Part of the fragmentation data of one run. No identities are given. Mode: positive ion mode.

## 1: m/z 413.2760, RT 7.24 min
411.238 : 486;
409.862 : 513;
389.886 : 521;
386.901 : 495;
381.296 : 469;
372.288 : 486;
370.891 : 600;
358.388 : 513;
357.368 : 591;
357.252 : 513;
354.867 : 478;
349.891 : 486;
349.392 : 625;
349.243 : 460;
348.857 : 478;
346.223 : 469;
338.219 : 521;
337.210 : 999;
334.889 : 486;
329.893 : 652;
323.228 : 486;
323.200 : 452;
321.230 : 773;
319.198 : 869;
318.864 : 452;
313.214 : 608;
299.914 : 460;
298.884 : 495;
294.927 : 530;
274.895 : 713;
254.157 : 556;
250.169 : 565;
246.056 : 452;
245.117 : 452;
217.084 : 547;
107.971 : 486

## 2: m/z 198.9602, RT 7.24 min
194.994 : 420;
189.003 : 146;
185.100 : 203;
184.119 : 174;
177.992 : 206;
176.979 : 363;
175.966 : 156;
174.972 : 501;
172.970 : 242;
170.963 : 171;
169.006 : 64;
168.964 : 210;
159.965 : 210;
158.972 : 601;
157.969 : 181;
156.963 : 999;
156.069 : 185;
152.954 : 476;
151.079 : 50;
150.958 : 199;
144.085 : 217;
142.970 : 146;
141.958 : 206;
141.039 : 96;
140.960 : 757;
139.950 : 224;
138.958 : 323;
127.934 : 188;
123.949 : 206;
122.948 : 576;
120.956 : 210;
116.932 : 637;
114.098 : 238

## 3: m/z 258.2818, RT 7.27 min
254.956 : 553;
252.947 : 120;
236.951 : 999;
235.865 : 161;
234.943 : 313;
232.931 : 198;
229.940 : 281;
220.948 : 304;
218.948 : 193;
217.927 : 152;
214.917 : 262;
213.923 : 138;
212.920 : 451;
204.923 : 235;
200.927 : 654;
199.915 : 166;
199.212 : 78;
198.916 : 207;
198.892 : 216;
182.938 : 97;
181.112 : 272;
180.924 : 267;
169.009 : 175;
164.928 : 244;
158.926 : 410;
140.935 : 55;
140.916 : 350;
117.068 : 189;
116.928 : 161;
84.955 : 253

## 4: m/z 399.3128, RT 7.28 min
399.313 : 999;
387.861 : 91;
374.861 : 78;
357.914 : 81;
357.888 : 69;
356.883 : 85;
355.902 : 85;
341.245 : 75;
339.164 : 85;
333.899 : 95;
332.377 : 76;
321.888 : 85;
320.875 : 92;
317.204 : 116;
314.197 : 88;
312.877 : 125;
312.823 : 79;
302.892 : 88;
299.187 : 76;
292.873 : 94;
282.878 : 67;
281.180 : 134;
278.866 : 106;
276.859 : 76;
274.915 : 76;
266.935 : 78;
245.145 : 81;
218.924 : 103;
211.100 : 69;
209.118 : 85;
206.928 : 81;
199.999 : 78;
199.018 : 109;
193.952 : 107;
171.028 : 103;
121.099 : 79

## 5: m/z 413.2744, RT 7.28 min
411.314 : 523;
389.218 : 406;
388.898 : 406;
382.798 : 500;
372.952 : 445;
372.274 : 851;
371.286 : 460;
371.060 : 460;
370.891 : 656;
361.242 : 437;
357.869 : 710;
357.230 : 484;
355.217 : 983;
352.913 : 398;
352.880 : 788;
345.209 : 804;
340.233 : 468;
339.217 : 999;
338.210 : 507;
337.207 : 624;
323.182 : 437;
322.214 : 749;
321.289 : 468;
312.907 : 476;
308.071 : 468;
305.948 : 601;
302.151 : 429;
299.194 : 398;
296.039 : 445;
285.182 : 609;
282.898 : 406;
255.116 : 468;
223.089 : 437;
222.024 : 726;
121.103 : 460;
90.976 : 398

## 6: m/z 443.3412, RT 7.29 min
443.337 : 999;
440.212 : 133;
439.882 : 115;
432.860 : 157;
394.900 : 384;
386.036 : 171;
374.892 : 129;
372.902 : 168;
364.906 : 203;
364.814 : 98;
363.220 : 143;
358.844 : 129;
354.882 : 105;
345.852 : 150;
343.067 : 150;
341.241 : 161;
340.220 : 140;
339.222 : 122;
337.202 : 112;
332.856 : 101;
329.900 : 199;
318.850 : 192;
315.939 : 157;
315.857 : 115;
310.122 : 171;
299.203 : 161;
295.190 : 140;
294.903 : 217;
283.159 : 150;
265.273 : 157;
239.039 : 189;
206.925 : 161;
184.075 : 199;
181.085 : 171;
154.939 : 154;
135.116 : 161

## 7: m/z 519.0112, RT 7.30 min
517.381 : 304;
516.281 : 500;
507.497 : 414;
498.490 : 421;
496.776 : 375;
496.204 : 297;
488.058 : 343;
480.503 : 468;
479.801 : 281;
476.068 : 468;
474.844 : 328;
474.259 : 398;
474.190 : 453;
473.129 : 336;
451.850 : 336;
451.500 : 999;
442.997 : 453;
442.511 : 414;
442.457 : 343;
434.854 : 421;
434.211 : 343;
428.309 : 328;
424.483 : 601;
422.861 : 343;
411.815 : 593;
408.848 : 312;
408.088 : 304;
407.380 : 367;
403.357 : 390;
402.862 : 531;
382.872 : 367;
372.288 : 398;
366.961 : 312;
350.431 : 398;
334.896 : 390;
288.198 : 468

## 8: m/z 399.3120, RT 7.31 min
399.313 : 999;
392.894 : 278;
389.234 : 304;
388.363 : 370;
388.049 : 298;
368.775 : 331;
355.906 : 205;
350.874 : 324;
344.831 : 304;
341.359 : 337;
340.943 : 258;
339.394 : 324;
338.204 : 357;
337.204 : 298;
331.210 : 324;
326.878 : 205;
326.155 : 218;
319.205 : 238;
313.208 : 370;
310.907 : 291;
300.907 : 390;
300.866 : 291;
296.200 : 212;
294.893 : 185;
294.865 : 199;
287.861 : 225;
266.900 : 311;
248.943 : 271;
245.149 : 291;
231.079 : 337;
224.915 : 390;
212.935 : 284;
196.918 : 370;
164.016 : 258;
163.009 : 443;
104.108 : 384

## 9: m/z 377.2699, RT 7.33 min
359.871 : 409;
358.893 : 378;
354.893 : 268;
349.943 : 338;
342.835 : 480;
333.888 : 354;
332.918 : 307;
331.949 : 488;
330.920 : 755;
329.882 : 393;
328.917 : 322;
322.867 : 378;
312.912 : 999;
311.185 : 370;
310.924 : 385;
300.907 : 708;
298.877 : 417;
296.906 : 299;
294.905 : 724;
292.910 : 983;
288.881 : 496;
280.943 : 244;
277.886 : 503;
276.894 : 858;
259.916 : 307;
258.883 : 724;
256.877 : 283;
249.147 : 338;
238.888 : 425;
229.113 : 330;
223.101 : 338;
200.949 : 472;
198.914 : 330;
152.957 : 401;
140.043 : 551;
135.007 : 417

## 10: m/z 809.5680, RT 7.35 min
809.566 : 999;
766.569 : 198;
752.566 : 294;
751.538 : 265;
750.908 : 183;
749.523 : 179;
749.332 : 217;
748.651 : 227;
729.107 : 212;
715.745 : 164;
706.764 : 251;
702.743 : 188;
696.164 : 222;
690.207 : 208;
682.745 : 179;
637.408 : 179;
627.549 : 410;
626.567 : 212;
625.528 : 203;
608.707 : 203;
605.583 : 261;
569.257 : 203;
421.181 : 232;
415.295 : 280;
362.283 : 232;
349.128 : 193;
343.351 : 164;
267.095 : 174;
245.080 : 174;
226.953 : 222;
208.002 : 227;
185.078 : 261;
184.076 : 492;
166.062 : 241;
164.006 : 285;
156.943 : 169

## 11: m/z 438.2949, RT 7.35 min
435.444 : 419;
422.808 : 771;
420.821 : 390;
399.863 : 504;
395.344 : 495;
394.835 : 580;
392.851 : 485;
390.852 : 514;
385.790 : 580;
380.853 : 580;
379.344 : 380;
379.293 : 533;
378.232 : 400;
374.853 : 999;
368.866 : 647;
360.377 : 571;
357.229 : 552;
356.049 : 638;
354.873 : 371;
349.225 : 628;
347.405 : 466;
339.288 : 371;
338.087 : 514;
325.099 : 380;
323.211 : 675;
322.381 : 571;
318.931 : 590;
314.878 : 409;
304.901 : 552;
302.892 : 609;
301.926 : 571;
284.947 : 390;
248.893 : 380;
178.119 : 485;
167.143 : 390;
140.959 : 390

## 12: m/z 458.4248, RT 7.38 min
458.429 : 158;
456.358 : 158;
439.098 : 183;
406.862 : 176;
390.853 : 229;
386.862 : 211;
360.226 : 172;
358.973 : 172;
357.233 : 257;
342.901 : 172;
339.842 : 158;
339.244 : 158;
338.259 : 158;
331.213 : 229;
328.052 : 183;
326.317 : 169;
325.372 : 183;
325.315 : 577;
325.250 : 169;
321.215 : 179;
305.182 : 193;
281.164 : 169;
278.899 : 190;
261.163 : 176;
214.966 : 215;
175.151 : 204;
174.149 : 999;
163.024 : 204;
157.145 : 165;
156.138 : 387;
140.050 : 193;
124.993 : 190;
121.101 : 229;
116.115 : 179;
114.109 : 190;
96.103 : 155

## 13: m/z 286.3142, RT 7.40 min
272.167 : 475;
270.963 : 266;
270.125 : 370;
264.910 : 379;
262.922 : 564;
257.810 : 443;
256.833 : 97;
252.947 : 346;
251.922 : 580;
244.909 : 419;
243.913 : 362;
236.942 : 370;
236.911 : 435;
235.932 : 346;
234.943 : 330;
232.928 : 427;
228.927 : 516;
221.955 : 459;
216.923 : 322;
200.928 : 999;
196.921 : 290;
186.911 : 89;
182.088 : 491;
174.042 : 516;
165.117 : 435;
157.105 : 395;
157.020 : 338;
140.949 : 475;
134.942 : 330;
123.118 : 637

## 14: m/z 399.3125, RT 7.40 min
399.314 : 999;
381.907 : 133;
360.857 : 130;
359.116 : 184;
357.872 : 119;
350.867 : 162;
341.186 : 122;
331.210 : 138;
323.211 : 114;
318.203 : 122;
314.850 : 157;
313.883 : 146;
312.882 : 133;
309.138 : 135;
296.861 : 141;
296.299 : 119;
296.155 : 119;
295.149 : 130;
290.928 : 162;
290.904 : 125;
289.907 : 146;
284.860 : 116;
283.263 : 227;
271.166 : 114;
266.903 : 133;
263.170 : 122;
260.915 : 138;
260.115 : 135;
250.260 : 146;
217.081 : 146;
189.044 : 130;
185.087 : 152;
184.073 : 160;
181.045 : 133;
165.020 : 114;
147.075 : 157

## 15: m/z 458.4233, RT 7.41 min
448.927 : 333;
442.846 : 318;
399.147 : 298;
383.281 : 303;
380.811 : 278;
373.852 : 318;
373.329 : 272;
373.052 : 252;
369.868 : 242;
346.863 : 252;
344.883 : 278;
339.223 : 237;
331.222 : 439;
326.308 : 399;
325.310 : 999;
324.866 : 262;
321.231 : 262;
321.192 : 308;
319.372 : 363;
301.197 : 252;
298.881 : 338;
267.065 : 232;
256.902 : 262;
250.928 : 257;
238.114 : 247;
235.092 : 278;
213.981 : 293;
194.940 : 247;
180.101 : 257;
174.153 : 706;
156.141 : 494;
138.126 : 318;
137.131 : 298;
123.043 : 237;
109.101 : 282;
98.097 : 328

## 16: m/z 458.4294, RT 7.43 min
456.197 : 305;
440.437 : 439;
426.803 : 354;
424.360 : 460;
419.084 : 326;
418.322 : 411;
396.956 : 319;
395.158 : 425;
394.827 : 340;
383.063 : 312;
382.876 : 482;
374.876 : 453;
345.212 : 305;
343.192 : 347;
337.114 : 319;
327.133 : 340;
325.312 : 772;
322.202 : 326;
319.196 : 772;
299.177 : 468;
284.957 : 383;
284.165 : 425;
266.259 : 446;
241.179 : 340;
226.962 : 468;
200.904 : 460;
194.948 : 553;
192.157 : 312;
175.154 : 432;
174.153 : 999;
160.987 : 347;
157.082 : 326;
156.138 : 404;
139.138 : 347;
111.121 : 390;
95.085 : 510

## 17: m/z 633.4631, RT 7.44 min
633.463 : 999;
631.288 : 48;
630.498 : 62;
599.784 : 48;
591.096 : 55;
588.872 : 60;
565.820 : 58;
524.262 : 82;
517.227 : 53;
498.832 : 59;
496.829 : 57;
492.858 : 82;
487.350 : 88;
481.695 : 39;
476.885 : 69;
476.833 : 74;
471.813 : 67;
459.266 : 53;
453.857 : 38;
448.282 : 40;
438.868 : 57;
434.896 : 55;
431.168 : 57;
428.820 : 55;
408.868 : 57;
403.002 : 35;
394.355 : 65;
392.831 : 60;
392.318 : 60;
353.272 : 39;
347.190 : 54;
343.211 : 68;
307.188 : 52;
291.176 : 45;
269.014 : 75;
226.956 : 60

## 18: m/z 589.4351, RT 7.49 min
589.436 : 999;
587.801 : 14;
586.311 : 12;
586.258 : 15;
583.779 : 19;
578.822 : 14;
569.162 : 18;
531.064 : 14;
522.814 : 12;
516.878 : 17;
513.856 : 23;
502.818 : 12;
496.851 : 13;
489.977 : 18;
470.837 : 22;
456.830 : 23;
450.839 : 23;
430.809 : 12;
427.860 : 17;
424.803 : 12;
404.842 : 14;
396.163 : 19;
394.303 : 16;
389.242 : 15;
373.290 : 19;
338.303 : 14;
338.208 : 19;
335.147 : 14;
315.027 : 16;
289.213 : 20;
285.182 : 23;
274.902 : 24;
251.136 : 22;
232.961 : 14;
222.092 : 24;
175.117 : 24

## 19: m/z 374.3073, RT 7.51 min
357.865 : 408;
357.831 : 504;
355.051 : 452;
346.082 : 487;
331.394 : 513;
330.901 : 599;
330.384 : 565;
327.850 : 209;
326.349 : 382;
320.868 : 209;
313.985 : 252;
313.908 : 382;
313.108 : 434;
312.916 : 513;
298.850 : 191;
297.904 : 443;
294.900 : 825;
293.913 : 591;
293.885 : 226;
292.908 : 999;
282.082 : 591;
276.892 : 973;
269.109 : 217;
268.962 : 460;
264.926 : 269;
258.880 : 739;
256.890 : 304;
255.918 : 391;
234.937 : 513;
226.914 : 504;
224.993 : 504;
222.902 : 487;
186.935 : 391;
161.966 : 478;
133.985 : 426;
122.058 : 478

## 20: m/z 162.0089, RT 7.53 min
148.115 : 410;
146.089 : 427;
145.071 : 640;
135.107 : 999;
134.099 : 495;
122.020 : 461;
121.031 : 435;
120.080 : 478;
120.035 : 555

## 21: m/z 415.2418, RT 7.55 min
413.282 : 139;
389.886 : 156;
389.230 : 118;
387.273 : 135;
376.887 : 139;
364.837 : 128;
359.257 : 116;
359.229 : 125;
357.228 : 109;
349.228 : 128;
337.210 : 196;
333.237 : 154;
332.224 : 446;
331.220 : 498;
323.221 : 142;
320.914 : 118;
317.206 : 184;
314.846 : 116;
313.210 : 999;
311.150 : 111;
306.860 : 106;
301.154 : 113;
296.204 : 198;
295.245 : 111;
295.195 : 543;
261.913 : 182;
257.158 : 113;
243.009 : 130;
198.967 : 125;
191.072 : 120;
184.078 : 113;
177.021 : 113;
137.014 : 109;
135.009 : 111;
134.952 : 132;
131.001 : 142

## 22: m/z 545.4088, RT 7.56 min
545.407 : 999;
542.629 : 18;
540.188 : 19;
539.564 : 16;
517.204 : 17;
514.740 : 34;
509.817 : 35;
499.186 : 29;
485.086 : 23;
481.852 : 20;
475.973 : 17;
461.081 : 31;
452.006 : 26;
443.163 : 23;
442.490 : 34;
439.214 : 25;
427.194 : 25;
426.848 : 32;
413.226 : 26;
407.240 : 19;
390.849 : 27;
389.151 : 29;
380.228 : 18;
352.890 : 30;
331.887 : 32;
313.210 : 33;
295.211 : 27;
293.166 : 23;
287.101 : 18;
268.150 : 34;
264.276 : 19;
232.934 : 17;
215.086 : 20;
175.209 : 16;
95.033 : 33

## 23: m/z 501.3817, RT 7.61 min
501.382 : 999;
498.045 : 42;
444.850 : 47;
443.177 : 66;
437.181 : 43;
406.850 : 28;
404.826 : 42;
398.182 : 35;
377.173 : 62;
370.860 : 38;
361.863 : 60;
360.845 : 62;
347.750 : 27;
344.894 : 54;
336.931 : 52;
333.241 : 13;
332.352 : 26;
331.224 : 50;
330.059 : 31;
323.225 : 46;
322.871 : 122;
315.203 : 38;
313.214 : 52;
305.162 : 16;
302.913 : 13;
295.204 : 80;
280.943 : 43;
267.127 : 85;
248.915 : 74;
226.954 : 53;
177.087 : 87;
170.017 : 72;
158.964 : 58;
137.057 : 32

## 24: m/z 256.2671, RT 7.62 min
252.953 : 303;
242.910 : 224;
241.114 : 173;
234.937 : 303;
231.945 : 247;
230.924 : 247;
227.997 : 187;
222.944 : 341;
216.929 : 397;
213.926 : 271;
212.926 : 215;
211.094 : 233;
199.920 : 210;
198.924 : 294;
196.915 : 210;
191.962 : 290;
186.924 : 187;
182.099 : 252;
176.937 : 285;
174.959 : 79;
160.965 : 201;
159.929 : 75;
158.932 : 243;
156.933 : 229;
151.971 : 187;
149.015 : 233;
144.951 : 280;
135.968 : 205;
131.004 : 999;
127.044 : 210;
118.945 : 163;
118.078 : 210;
116.932 : 243;
112.960 : 238;
101.098 : 336;
95.085 : 331

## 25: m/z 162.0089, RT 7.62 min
146.089 : 430;
135.108 : 999;
134.097 : 493;
134.010 : 111;
133.978 : 333;
120.067 : 347;
118.065 : 402

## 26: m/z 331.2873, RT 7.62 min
329.203 : 375;
323.067 : 391;
321.863 : 575;
315.203 : 375;
313.208 : 691;
311.192 : 266;
299.197 : 266;
298.351 : 408;
298.296 : 100;
295.895 : 366;
283.897 : 441;
281.888 : 433;
279.012 : 391;
250.919 : 425;
246.909 : 500;
232.937 : 425;
232.081 : 325;
226.093 : 400;
224.909 : 733;
221.256 : 283;
196.918 : 466;
186.938 : 308;
180.114 : 275;
178.946 : 416;
142.993 : 541;
140.963 : 283;
138.126 : 208;
137.136 : 333;
131.001 : 524;
123.119 : 583;
111.118 : 500;
109.105 : 999;
98.103 : 391;
96.087 : 433;
95.091 : 458

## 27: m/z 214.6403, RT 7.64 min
201.121 : 171;
191.055 : 125;
170.963 : 146;
165.007 : 171;
158.936 : 136;
151.192 : 52;
149.015 : 609;
132.906 : 198;
131.967 : 73;
131.003 : 999;
125.987 : 63;
119.003 : 230;
112.990 : 136;
102.988 : 153;
98.974 : 157

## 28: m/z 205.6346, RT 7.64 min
199.912 : 104;
187.120 : 57;
179.037 : 77;
174.980 : 107;
167.029 : 77;
156.977 : 59;
150.017 : 84;
149.014 : 912;
148.117 : 66;
144.052 : 61;
137.017 : 87;
134.996 : 92;
132.925 : 41;
132.006 : 92;
131.002 : 999;
123.120 : 92;
119.003 : 95;
115.025 : 61;
114.001 : 79;
112.993 : 230;
109.102 : 136;
102.966 : 39;
101.850 : 21;
100.989 : 176;
98.975 : 332;
97.967 : 66;
96.089 : 64;
95.093 : 67

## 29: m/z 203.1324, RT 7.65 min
198.911 : 138;
188.990 : 92;
181.905 : 119;
176.984 : 146;
167.023 : 130;
166.976 : 127;
150.127 : 106;
149.013 : 485;
148.115 : 111;
143.999 : 168;
131.005 : 999;
125.084 : 133;
114.948 : 133;
113.110 : 35;
112.993 : 571;
106.923 : 184;
100.992 : 203;
98.974 : 265;
95.083 : 51;
86.974 : 130

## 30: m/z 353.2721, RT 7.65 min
350.234 : 178;
335.209 : 323;
332.219 : 185;
331.214 : 439;
317.209 : 171;
315.212 : 293;
314.211 : 333;
313.210 : 719;
312.193 : 198;
297.218 : 165;
296.203 : 498;
295.201 : 340;
283.206 : 155;
277.906 : 158;
265.140 : 181;
242.923 : 155;
230.940 : 211;
224.051 : 165;
223.054 : 280;
215.101 : 162;
167.025 : 343;
151.145 : 185;
149.138 : 208;
149.022 : 218;
137.019 : 171;
135.123 : 175;
132.004 : 168;
131.003 : 999;
123.029 : 175;
121.033 : 228;
114.027 : 241;
112.031 : 475;
111.081 : 152;
107.084 : 198;
107.014 : 198;
103.021 : 201

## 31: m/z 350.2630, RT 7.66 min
350.258 : 270;
333.221 : 80;
332.725 : 58;
332.224 : 212;
331.219 : 786;
314.216 : 131;
313.280 : 249;
313.209 : 687;
296.200 : 147;
295.198 : 638;
240.150 : 115;
239.239 : 105;
233.137 : 114;
232.145 : 60;
231.147 : 999;
227.037 : 76;
223.053 : 832;
221.220 : 61;
212.139 : 156;
203.138 : 70;
191.027 : 106;
167.026 : 59;
149.015 : 197;
133.004 : 62;
131.003 : 463;
123.114 : 97;
121.035 : 92;
114.030 : 71;
112.993 : 91;
112.030 : 759;
111.144 : 64;
109.101 : 99;
103.025 : 55;
98.979 : 69;
95.089 : 55;
95.048 : 64

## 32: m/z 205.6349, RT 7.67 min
203.036 : 156;
202.965 : 119;
194.907 : 167;
190.028 : 119;
183.978 : 162;
175.025 : 127;
171.033 : 170;
169.017 : 119;
167.028 : 172;
166.948 : 130;
165.027 : 127;
161.964 : 143;
160.117 : 117;
149.012 : 652;
144.925 : 109;
137.136 : 111;
134.998 : 276;
133.044 : 212;
132.006 : 170;
131.004 : 999;
120.091 : 109;
119.003 : 132;
116.984 : 159;
116.058 : 148;
116.026 : 132;
115.029 : 132;
113.998 : 106;
112.992 : 459;
110.993 : 132;
110.976 : 109;
109.103 : 140;
100.995 : 156;
99.074 : 148;
98.978 : 215;
95.085 : 313;
91.063 : 135

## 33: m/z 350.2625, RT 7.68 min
348.266 : 207;
331.222 : 607;
329.253 : 211;
314.212 : 207;
313.286 : 354;
313.209 : 991;
311.202 : 384;
307.890 : 207;
302.896 : 232;
295.194 : 999;
293.176 : 223;
288.929 : 215;
284.860 : 245;
263.090 : 211;
261.218 : 287;
253.194 : 261;
234.144 : 207;
231.147 : 282;
225.042 : 346;
224.057 : 270;
223.051 : 228;
212.061 : 202;
199.066 : 207;
170.017 : 232;
167.020 : 207;
157.162 : 312;
149.134 : 287;
149.015 : 215;
148.983 : 219;
145.100 : 245;
131.086 : 274;
120.093 : 287;
120.045 : 291;
112.028 : 809;
105.069 : 249;
95.091 : 316

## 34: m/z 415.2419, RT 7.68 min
413.326 : 928;
413.297 : 539;
387.845 : 128;
367.255 : 113;
367.200 : 208;
339.227 : 227;
338.936 : 141;
337.209 : 149;
335.195 : 139;
332.222 : 210;
331.219 : 562;
323.194 : 136;
321.219 : 139;
318.224 : 145;
314.213 : 302;
313.210 : 999;
312.918 : 115;
310.921 : 134;
306.860 : 120;
302.895 : 122;
297.202 : 206;
296.201 : 191;
295.199 : 793;
284.883 : 120;
277.110 : 122;
269.925 : 122;
250.125 : 145;
244.140 : 145;
243.158 : 122;
238.080 : 134;
199.102 : 122;
184.076 : 124;
163.021 : 130;
128.989 : 118;
124.984 : 113;
112.989 : 124

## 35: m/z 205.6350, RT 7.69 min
196.946 : 256;
187.166 : 103;
179.959 : 272;
174.128 : 138;
171.030 : 153;
170.963 : 184;
156.948 : 145;
149.016 : 601;
143.999 : 214;
131.003 : 999;
130.886 : 245;
130.081 : 230;
130.049 : 184;
127.006 : 122;
125.989 : 210;
121.103 : 168;
112.993 : 237;
111.026 : 245;
110.974 : 199;
109.103 : 61;
104.999 : 218;
104.981 : 207;
98.990 : 157;
95.088 : 210

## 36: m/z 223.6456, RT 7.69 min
211.120 : 178;
209.090 : 115;
200.951 : 216;
199.999 : 118;
199.085 : 162;
188.981 : 108;
184.949 : 67;
180.948 : 162;
176.980 : 226;
172.026 : 150;
158.972 : 226;
158.089 : 172;
152.971 : 76;
149.016 : 185;
148.081 : 102;
143.005 : 204;
140.968 : 175;
137.106 : 248;
135.948 : 248;
134.949 : 162;
132.002 : 118;
131.002 : 999;
123.113 : 134;
123.078 : 137;
119.003 : 67;
116.933 : 153;
113.945 : 293;
110.072 : 178;
109.103 : 220;
101.952 : 188;
100.994 : 188;
97.103 : 130;
96.995 : 150;
95.085 : 115;
91.055 : 232

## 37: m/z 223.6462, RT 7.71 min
194.991 : 547;
188.979 : 408;
181.911 : 313;
180.950 : 417;
176.986 : 434;
174.938 : 235;
170.973 : 443;
168.968 : 365;
167.015 : 452;
166.080 : 391;
161.974 : 374;
160.970 : 513;
159.979 : 382;
159.104 : 695;
158.971 : 408;
152.954 : 487;
150.957 : 356;
149.034 : 556;
145.021 : 452;
144.992 : 504;
143.995 : 999;
140.962 : 903;
136.933 : 278;
134.947 : 330;
133.980 : 695;
131.002 : 990;
125.133 : 625;
122.948 : 469;
116.967 : 356;
116.935 : 356;
110.105 : 504;
109.049 : 521;
104.019 : 478;
101.951 : 573;
100.993 : 591;
97.989 : 565

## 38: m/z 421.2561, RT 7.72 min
419.406 : 324;
409.174 : 491;
358.886 : 552;
358.396 : 754;
355.204 : 324;
353.260 : 464;
350.885 : 386;
344.189 : 350;
343.200 : 798;
339.226 : 526;
334.878 : 526;
331.219 : 386;
329.195 : 359;
321.201 : 508;
320.215 : 464;
314.878 : 999;
313.214 : 421;
309.218 : 307;
306.334 : 561;
296.875 : 587;
295.194 : 421;
264.907 : 307;
246.884 : 535;
245.068 : 508;
240.918 : 438;
240.892 : 412;
219.106 : 464;
216.988 : 447;
198.959 : 315;
189.039 : 394;
167.040 : 535;
155.016 : 359;
154.034 : 473;
136.929 : 587;
124.939 : 430;
104.108 : 482

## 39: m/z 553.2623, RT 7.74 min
553.254 : 951;
548.174 : 433;
499.249 : 457;
478.323 : 541;
476.811 : 493;
464.236 : 566;
464.056 : 662;
460.795 : 457;
450.185 : 505;
448.818 : 541;
437.298 : 518;
424.840 : 457;
421.210 : 530;
421.017 : 433;
419.184 : 999;
398.865 : 541;
390.334 : 445;
369.253 : 505;
366.942 : 614;
364.902 : 409;
353.268 : 493;
350.222 : 421;
349.219 : 493;
344.226 : 710;
343.200 : 541;
338.208 : 445;
337.210 : 638;
330.880 : 578;
329.242 : 566;
274.160 : 710;
271.130 : 638;
208.213 : 746;
204.963 : 770;
158.961 : 806;
144.045 : 505;
115.964 : 554

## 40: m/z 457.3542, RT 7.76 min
457.359 : 999;
451.203 : 130;
435.106 : 133;
433.117 : 539;
390.877 : 188;
385.099 : 136;
379.054 : 153;
378.271 : 136;
361.036 : 188;
358.837 : 157;
357.224 : 181;
354.080 : 252;
350.878 : 136;
349.206 : 136;
344.879 : 136;
343.202 : 157;
341.855 : 194;
331.213 : 126;
331.047 : 239;
322.871 : 123;
313.203 : 215;
308.868 : 181;
304.870 : 177;
296.090 : 160;
290.986 : 150;
286.875 : 167;
279.085 : 153;
270.917 : 147;
256.909 : 143;
252.921 : 136;
241.980 : 147;
199.113 : 140;
198.979 : 164;
187.025 : 130;
136.047 : 191;
111.118 : 160

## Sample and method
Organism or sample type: Homo sapiens
Mass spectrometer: maXis
Study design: Longitudinal sputum samples from cystic fibrosis patients were profiled by untargeted LC-MS/MS to see how the sputum metabolome changes through pulmonary exacerbation, treatment and stable periods. The design also examines patient-to-patient variation, including one patient followed over several exacerbations.
Material: sputum
Clinical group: cystic fibrosis
Extract: ethyl acetate then methanol
Method: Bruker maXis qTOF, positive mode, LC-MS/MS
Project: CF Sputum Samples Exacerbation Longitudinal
